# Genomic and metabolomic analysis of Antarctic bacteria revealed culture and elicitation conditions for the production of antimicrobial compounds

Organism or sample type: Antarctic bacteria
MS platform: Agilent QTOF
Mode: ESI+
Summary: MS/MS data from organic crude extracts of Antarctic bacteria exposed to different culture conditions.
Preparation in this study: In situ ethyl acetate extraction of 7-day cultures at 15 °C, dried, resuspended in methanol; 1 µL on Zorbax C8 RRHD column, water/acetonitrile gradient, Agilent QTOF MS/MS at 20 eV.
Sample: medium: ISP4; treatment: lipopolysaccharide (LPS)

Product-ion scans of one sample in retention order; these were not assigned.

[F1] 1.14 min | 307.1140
51.022(28%)
77.038(100%)
92.053(29%)
93.063(17%)
103.052(32%)
116.920(4%)
128.061(5%)
130.065(46%)
230.149(30%)

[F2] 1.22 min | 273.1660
56.963(16%)
57.932(33%)
77.038(100%)
101.036(24%)
102.046(53%)
108.077(19%)
117.057(47%)
125.090(21%)
127.049(45%)
128.049(69%)
143.056(34%)
144.078(31%)
158.097(5%)
185.077(32%)
189.064(22%)
192.077(50%)
202.079(29%)

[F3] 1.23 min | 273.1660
51.023(18%)
55.934(12%)
65.037(47%)
77.038(100%)
79.054(28%)
80.053(37%)
101.038(49%)
118.066(35%)
127.049(26%)
147.096(16%)
171.102(3%)
176.063(17%)
183.088(4%)
218.078(14%)

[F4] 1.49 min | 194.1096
51.021(100%)
52.940(17%)
53.036(75%)
55.017(48%)
63.022(28%)
65.038(82%)
69.050(16%)
77.036(65%)
78.040(14%)
89.041(7%)
125.035(16%)
125.993(31%)
126.046(33%)
127.049(26%)
128.045(13%)
139.052(24%)
140.055(39%)
145.182(21%)
149.035(15%)
151.051(31%)
152.043(26%)
164.061(9%)
165.068(56%)
166.061(21%)
177.055(21%)
178.057(4%)
191.071(71%)
192.071(53%)

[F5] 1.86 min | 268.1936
51.017(9%)
65.031(20%)
66.039(25%)
77.030(43%)
78.035(6%)
80.040(22%)
91.045(34%)
92.036(7%)
93.046(14%)
106.053(19%)
107.047(7%)
115.040(11%)
117.044(19%)
118.052(61%)
119.056(8%)
127.037(7%)
128.035(11%)
128.048(18%)
129.056(20%)
130.055(13%)
139.037(12%)
166.046(27%)
167.055(100%)
168.063(64%)
169.070(7%)
181.061(8%)
182.074(10%)
183.072(10%)

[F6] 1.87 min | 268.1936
51.017(24%)
65.031(25%)
66.039(26%)
77.030(60%)
80.040(14%)
81.049(11%)
89.026(8%)
91.041(32%)
92.048(13%)
93.047(11%)
107.048(23%)
117.042(31%)
118.051(89%)
119.052(11%)
127.037(18%)
128.045(25%)
129.053(14%)
130.051(17%)
140.038(12%)
141.050(7%)
142.062(7%)
143.056(10%)
154.046(10%)
166.047(16%)
167.053(100%)
168.061(70%)
169.064(12%)
183.069(8%)

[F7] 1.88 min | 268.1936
51.017(18%)
65.031(26%)
66.038(8%)
77.030(39%)
79.044(13%)
80.040(23%)
82.037(8%)
91.046(8%)
92.039(11%)
104.036(10%)
106.053(11%)
107.045(20%)
115.041(16%)
116.033(10%)
117.043(36%)
118.050(41%)
127.039(9%)
128.033(14%)
128.046(23%)
129.052(10%)
139.041(10%)
140.034(15%)
141.051(8%)
154.048(9%)
167.053(100%)
168.061(62%)
169.064(16%)
182.071(8%)

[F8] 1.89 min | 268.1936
53.034(14%)
65.030(21%)
66.037(43%)
77.029(81%)
79.044(9%)
80.040(42%)
89.029(9%)
90.035(9%)
91.044(21%)
92.048(16%)
94.050(8%)
107.048(28%)
115.041(9%)
116.049(12%)
117.043(39%)
118.035(8%)
118.051(45%)
119.052(13%)
128.047(33%)
139.038(16%)
154.048(17%)
156.063(15%)
166.047(26%)
167.053(100%)
168.061(56%)
169.065(16%)
181.053(10%)
182.062(9%)

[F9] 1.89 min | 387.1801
51.016(4%)
77.030(47%)
78.034(3%)
79.045(36%)
91.044(8%)
103.041(10%)
105.058(100%)
106.062(6%)

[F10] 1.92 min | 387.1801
77.030(51%)
79.046(41%)
80.049(4%)
91.044(8%)
103.043(16%)
105.058(100%)
106.062(11%)

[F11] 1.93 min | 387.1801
51.018(8%)
65.031(5%)
69.027(4%)
77.030(66%)
79.046(66%)
80.048(4%)
89.029(4%)
91.044(10%)
93.058(8%)
103.042(21%)
105.058(100%)
106.061(11%)

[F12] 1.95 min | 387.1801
51.017(4%)
53.032(3%)
77.030(71%)
78.032(4%)
79.046(53%)
91.043(17%)
93.059(4%)
103.043(19%)
105.058(100%)
106.062(12%)

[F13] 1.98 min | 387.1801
53.032(3%)
69.023(5%)
77.030(54%)
78.032(9%)
79.045(46%)
88.010(4%)
91.044(11%)
93.057(4%)
103.041(24%)
105.058(100%)
106.060(16%)
119.035(3%)

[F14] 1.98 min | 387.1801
51.017(5%)
77.030(46%)
78.032(6%)
79.045(37%)
88.011(8%)
91.045(5%)
92.048(4%)
103.043(24%)
105.058(100%)
106.061(13%)

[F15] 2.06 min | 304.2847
56.043(100%)
57.062(47%)
70.055(6%)
74.051(32%)
88.066(60%)
118.074(13%)
119.074(14%)
127.036(18%)
154.046(16%)

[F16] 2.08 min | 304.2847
55.048(9%)
56.043(100%)
57.063(55%)
58.058(29%)
60.037(5%)
71.078(16%)
78.035(11%)
88.065(78%)
118.069(22%)
196.052(8%)

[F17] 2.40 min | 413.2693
91.054(25%)
93.069(11%)
105.068(12%)
120.082(30%)
129.055(22%)
130.066(17%)
132.080(11%)
140.049(25%)
147.091(100%)
148.093(16%)
154.065(28%)
166.065(46%)
167.072(31%)
181.075(55%)
182.082(35%)
184.097(18%)
221.108(17%)
222.105(14%)
223.112(11%)
234.099(13%)
235.102(23%)
236.113(18%)
237.122(20%)
248.120(16%)
249.122(17%)
250.121(12%)
251.128(18%)
312.148(11%)

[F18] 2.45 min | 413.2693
103.053(10%)
120.081(23%)
127.056(14%)
139.056(20%)
147.090(100%)
148.097(12%)
155.077(13%)
156.078(18%)
166.064(38%)
167.073(28%)
171.092(11%)
181.074(61%)
182.081(20%)
206.082(10%)
209.105(10%)
221.103(14%)
222.119(10%)
224.121(14%)
235.104(25%)
248.113(14%)
249.119(12%)
250.122(16%)
264.148(13%)
277.147(15%)
297.125(19%)
298.133(14%)
313.155(11%)
342.124(15%)

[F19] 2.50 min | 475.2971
57.080(100%)
58.084(4%)
77.052(56%)
91.069(23%)
92.075(4%)
95.066(6%)
105.083(5%)
115.077(3%)
117.086(3%)
131.106(6%)
147.140(13%)
152.088(17%)
153.095(13%)
175.046(11%)
251.088(12%)
252.089(3%)
395.265(5%)

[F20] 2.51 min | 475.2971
55.063(4%)
57.080(100%)
77.051(24%)
91.069(17%)
95.066(7%)
104.082(4%)
117.090(6%)
147.139(3%)
152.085(7%)
153.093(11%)
175.041(6%)
215.063(5%)
251.092(9%)

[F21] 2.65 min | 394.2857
55.047(51%)
57.063(6%)
65.031(12%)
78.036(6%)
80.040(12%)
81.047(17%)
82.051(6%)
92.039(19%)
93.047(100%)
94.047(14%)
106.013(6%)
106.039(15%)
107.048(58%)
108.052(7%)
120.066(22%)
129.050(6%)
133.024(15%)
134.033(36%)
136.083(7%)
143.054(6%)
144.057(6%)
167.053(20%)
168.058(26%)
169.051(7%)
182.057(12%)
183.069(56%)
184.079(83%)
185.076(11%)

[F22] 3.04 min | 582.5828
55.048(3%)
55.063(14%)
56.068(11%)
57.080(100%)
67.066(14%)
69.083(7%)
70.078(33%)
71.098(45%)
73.044(4%)
83.099(8%)
85.115(16%)
86.119(5%)
87.062(8%)
88.091(82%)
102.108(14%)
106.102(5%)
107.014(7%)
119.105(4%)
158.122(6%)
196.114(7%)
198.163(7%)
199.169(5%)
311.346(17%)
339.390(4%)

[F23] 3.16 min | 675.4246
69.036(13%)
71.047(47%)
81.068(38%)
85.028(42%)
91.056(11%)
105.066(8%)
118.061(24%)
119.086(100%)
129.053(27%)
132.083(5%)
135.077(37%)
159.099(13%)
161.096(35%)
174.124(50%)
584.418(10%)

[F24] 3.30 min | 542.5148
55.070(20%)
56.064(3%)
57.086(100%)
65.055(3%)
67.073(11%)
69.090(14%)
70.093(4%)
72.101(4%)
73.049(7%)
74.080(6%)
83.108(4%)
88.101(9%)
95.114(8%)
110.135(5%)
121.131(4%)
147.130(4%)
283.348(5%)
326.749(3%)

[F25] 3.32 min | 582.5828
57.086(100%)
58.089(5%)
69.089(10%)
70.085(44%)
71.106(31%)
73.049(4%)
81.094(6%)
83.109(4%)
87.068(3%)
88.101(45%)
89.101(5%)
95.113(7%)
102.120(7%)
106.116(8%)
129.126(3%)
183.155(3%)
311.381(3%)

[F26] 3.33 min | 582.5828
55.069(9%)
57.086(100%)
58.090(14%)
69.090(21%)
70.084(34%)
71.068(5%)
71.106(22%)
73.049(12%)
81.094(6%)
87.068(5%)
88.101(44%)
89.097(4%)
95.114(5%)
102.121(8%)
103.124(5%)
106.114(4%)
109.127(4%)
395.366(4%)
438.260(5%)

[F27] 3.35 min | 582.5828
55.069(7%)
56.064(4%)
57.086(100%)
58.089(4%)
60.059(4%)
69.089(8%)
70.085(38%)
71.092(3%)
71.105(15%)
73.050(7%)
81.091(6%)
82.095(4%)
88.101(30%)
89.105(3%)
102.118(11%)
106.114(9%)
214.216(3%)
255.758(3%)
311.382(5%)

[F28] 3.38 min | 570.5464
55.069(13%)
56.065(8%)
57.086(100%)
58.090(4%)
60.059(3%)
67.072(7%)
69.090(5%)
71.106(37%)
73.047(9%)
74.079(7%)
81.093(5%)
83.110(6%)
87.067(3%)
88.099(10%)
104.098(6%)
109.132(5%)
247.193(4%)
287.238(3%)
311.382(6%)

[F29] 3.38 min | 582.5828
55.069(11%)
57.086(100%)
67.074(13%)
69.089(3%)
70.084(25%)
73.049(5%)
81.095(5%)
83.107(15%)
87.068(6%)
88.101(47%)
93.091(6%)
95.111(5%)
106.116(11%)
251.887(4%)
311.376(5%)
469.254(3%)

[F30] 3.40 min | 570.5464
55.070(10%)
56.065(14%)
57.086(100%)
58.081(9%)
58.089(9%)
60.061(8%)
67.073(6%)
69.088(9%)
70.082(4%)
71.106(38%)
73.050(6%)
74.080(4%)
81.093(8%)
83.109(7%)
86.081(4%)
88.099(4%)
95.112(5%)
104.101(6%)
145.103(6%)
221.167(4%)
311.380(3%)
312.380(6%)

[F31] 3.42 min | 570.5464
55.071(7%)
56.066(16%)
56.072(9%)
57.086(100%)
58.082(6%)
58.089(6%)
60.061(7%)
69.089(6%)
71.106(36%)
73.050(7%)
75.088(3%)
77.063(5%)
81.095(6%)
83.110(7%)
88.100(4%)
95.111(9%)
97.129(3%)
109.130(3%)
170.139(4%)
283.341(6%)

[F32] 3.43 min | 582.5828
55.069(10%)
57.086(100%)
58.089(6%)
60.061(3%)
67.073(13%)
69.090(8%)
70.085(40%)
71.106(34%)
81.093(7%)
83.110(6%)
86.086(3%)
87.069(4%)
88.100(38%)
89.106(3%)
91.080(4%)
102.119(9%)
109.134(4%)
135.151(6%)
147.134(3%)
311.384(6%)

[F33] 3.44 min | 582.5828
55.068(4%)
57.086(100%)
58.088(11%)
69.088(15%)
70.084(26%)
71.105(39%)
73.049(11%)
83.108(9%)
88.099(30%)
89.103(4%)
95.111(11%)
102.119(7%)
106.119(5%)
311.381(6%)

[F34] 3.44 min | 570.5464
55.070(11%)
56.064(9%)
57.086(100%)
58.081(5%)
58.088(4%)
69.089(8%)
71.105(37%)
73.049(12%)
88.099(6%)
95.113(6%)
97.128(4%)
311.388(9%)

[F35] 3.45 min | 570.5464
55.069(31%)
56.065(7%)
56.072(5%)
57.086(100%)
58.081(10%)
58.090(7%)
60.061(5%)
67.070(10%)
69.089(8%)
71.105(58%)
73.046(8%)
74.081(9%)
81.091(19%)
83.108(11%)
88.099(9%)
95.112(18%)
96.114(3%)
97.093(3%)
101.107(4%)
104.098(11%)
107.112(4%)
225.047(4%)
283.339(8%)
311.382(5%)
